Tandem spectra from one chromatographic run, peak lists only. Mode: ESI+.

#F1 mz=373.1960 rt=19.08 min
mz_array = [137.0739, 165.0375, 166.1205, 177.1092, 203.1691, 221.0876, 231.1093, 233.1157, 248.0284, 327.2029, 345.1751, 346.1202, 352.7094, 353.2006, 354.1230, 354.7912, 355.1564, 356.1772]
intensity_array = [8, 38, 8, 27, 9, 9, 12, 6, 7, 18, 35, 9, 7, 19, 10, 7, 100, 23]

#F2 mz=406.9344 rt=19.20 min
mz_array = [149.1799, 177.1777, 199.0230, 199.9970, 201.0055, 212.9847, 265.1156, 266.9956, 281.0360, 359.0395, 361.1630, 376.9790, 379.1653, 380.1830, 387.1413, 388.1438, 389.1196, 390.1277]
intensity_array = [5, 12, 23, 4, 11, 10, 4, 11, 11, 3, 12, 5, 7, 5, 50, 14, 100, 22]

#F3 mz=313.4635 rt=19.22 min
mz_array = [109.1271, 111.0917, 123.1335, 137.1000, 184.1461, 224.0175, 238.8970, 239.1886, 240.1840, 249.1467, 256.1798, 257.2054, 266.8657, 269.1444, 277.1348, 290.8030, 296.1893, 303.7468]
intensity_array = [55, 34, 20, 20, 17, 25, 33, 24, 35, 23, 35, 100, 20, 30, 18, 64, 30, 40]

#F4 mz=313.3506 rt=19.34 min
mz_array = [109.0869, 127.0509, 149.1154, 151.1071, 219.1578, 226.0839, 238.2162, 240.2539, 253.2289, 257.1328, 291.2465, 293.3622, 293.7283, 295.2095, 296.1783, 296.7822, 297.3031, 311.2122]
intensity_array = [40, 36, 35, 45, 46, 34, 66, 29, 73, 100, 40, 32, 34, 56, 31, 48, 55, 83]

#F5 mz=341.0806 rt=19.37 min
mz_array = [149.1729, 151.0530, 163.1463, 165.1156, 177.0843, 205.0221, 216.1156, 242.0547, 247.2499, 265.1736, 265.3347, 297.1156, 317.3038, 321.1639, 322.1545, 322.3216, 327.7719, 339.1959]
intensity_array = [31, 38, 48, 44, 32, 58, 46, 47, 55, 53, 37, 50, 42, 32, 55, 43, 35, 100]

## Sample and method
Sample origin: Fungi
Instrument: amaZon X
Preparation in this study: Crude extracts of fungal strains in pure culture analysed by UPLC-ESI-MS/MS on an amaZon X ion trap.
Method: UPLC-ESI-MS/MS, amaZon X
Material: crude extract of pure fungal culture
Setting: root endosphere isolate
Data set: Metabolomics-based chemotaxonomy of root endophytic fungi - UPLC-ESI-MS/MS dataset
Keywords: Endophytes, Fungi
